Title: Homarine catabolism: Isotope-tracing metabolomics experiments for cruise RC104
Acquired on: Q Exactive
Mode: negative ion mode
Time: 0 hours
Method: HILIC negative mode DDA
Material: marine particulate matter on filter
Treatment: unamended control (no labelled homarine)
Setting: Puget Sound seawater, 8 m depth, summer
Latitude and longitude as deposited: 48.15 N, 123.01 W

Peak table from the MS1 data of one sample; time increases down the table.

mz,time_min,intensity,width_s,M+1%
246.9293,17.29,1.4e4,29,-
257.9471,17.31,2.3e4,27,-
316.9010,17.31,1.7e4,8,-
221.1539,17.31,1.2e4,21,-
61.0042,17.31,1.2e4,18,-
61.0169,17.33,4.7e4,6,-
93.0164,17.33,1.9e4,38,-
254.9124,17.33,1.7e4,51,-
240.9455,17.33,1.6e4,5,-
206.1622,17.33,1.6e4,62,-
267.9024,17.33,1.3e4,10,-
102.9874,17.33,1.2e4,14,-
194.9692,17.35,1.3e4,58,-
180.0769,17.35,1.2e4,25,-
176.0820,17.37,1.6e4,46,-
220.9440,17.37,1.5e4,10,-
230.1041,17.37,1.3e4,18,-
61.1149,17.39,7.3e4,12,-
212.0170,17.39,3.4e4,13,-
174.9402,17.39,2.6e4,39,-
265.9096,17.39,2.4e4,13,-
241.9227,17.39,2.2e4,32,-
245.9134,17.39,2.1e4,28,-
61.0257,17.39,1.7e4,79,-
256.8902,17.39,1.5e4,46,-
290.9552,17.39,1.2e4,8,-
121.0282,17.42,2.3e4,20,-
304.8861,17.42,1.2e4,21,-
314.8810,17.44,1.9e4,12,-
205.0726,17.44,1.8e4,15,-
98.9655,17.46,7.7e4,17,-
190.9178,17.46,2.5e4,98,-
200.9530,17.46,1.7e4,26,-
212.0249,17.46,1.3e4,32,-
316.9010,17.49,1.5e4,14,-
275.4093,17.49,1.2e4,12,-
294.9048,17.53,1.3e4,11,-
61.0020,17.53,1.2e4,43,-
255.9228,17.53,1.2e4,12,-
212.8742,17.55,4.4e4,22,-
211.2786,17.55,4.1e4,6,-
211.0665,17.55,1.2e4,12,-
61.1149,17.57,7.5e4,8,-
61.9980,17.57,2.9e4,73,-
212.1233,17.57,1.6e4,42,-
157.0107,17.57,1.6e4,16,-
154.0863,17.57,1.4e4,12,-
220.9440,17.59,1.6e4,28,-
158.0714,17.59,1.3e4,10,-
177.0408,17.59,1.2e4,11,-
174.0775,17.62,1.6e4,40,-
316.8937,17.62,1.6e4,12,-
204.0881,17.62,1.2e4,26,-
182.9548,17.62,1.2e4,30,-
61.0034,17.64,1.7e4,45,-
118.9408,17.64,1.4e4,18,-
61.1150,17.66,8.7e4,16,-
338.8955,17.66,2.0e4,30,-
252.9137,17.66,1.9e4,12,-
244.9249,17.66,1.7e4,13,-
90.9322,17.66,1.3e4,54,-
149.0345,17.66,1.2e4,28,-
212.0258,17.68,1.7e4,51,60
88.0027,17.68,1.5e4,7,-
246.9293,17.68,1.5e4,62,-
240.9457,17.68,1.3e4,26,-
211.2789,17.70,4.6e4,14,-
199.9563,17.70,1.7e4,17,-
199.0619,17.70,1.2e4,16,-
266.9201,17.72,1.5e4,23,-
212.0547,17.74,9.0e4,18,-
98.9655,17.74,5.5e4,16,-
273.9248,17.74,1.7e4,83,-
239.9491,17.74,1.3e4,22,-
212.1311,17.76,3.5e4,50,-
154.0611,17.76,1.9e4,25,-
115.0289,17.76,1.5e4,47,-
176.0456,17.76,1.3e4,29,-
61.0162,17.79,3.4e4,8,-
203.0929,17.79,1.6e4,48,-
162.0775,17.79,1.5e4,24,-
262.9119,17.79,1.5e4,13,-
225.0887,17.79,1.5e4,47,-
212.1231,17.79,1.4e4,10,-
85.0394,17.79,1.2e4,20,-
112.9979,17.81,1.2e4,38,-
117.9274,17.81,1.2e4,17,-
131.0351,17.83,9.1e4,14,-
66.0084,17.83,8.4e4,9,-
125.0344,17.83,6.7e4,13,-
65.9972,17.83,5.5e4,10,-
152.0454,17.83,4.5e4,7,-
140.0454,17.83,3.7e4,9,-
138.0297,17.83,3.3e4,25,-
84.0190,17.83,3.2e4,22,-
94.0033,17.83,3.0e4,10,-
76.9867,17.83,2.8e4,11,-
107.0367,17.83,2.2e4,66,-
188.0569,17.83,2.0e4,21,-
94.0397,17.83,1.9e4,21,-
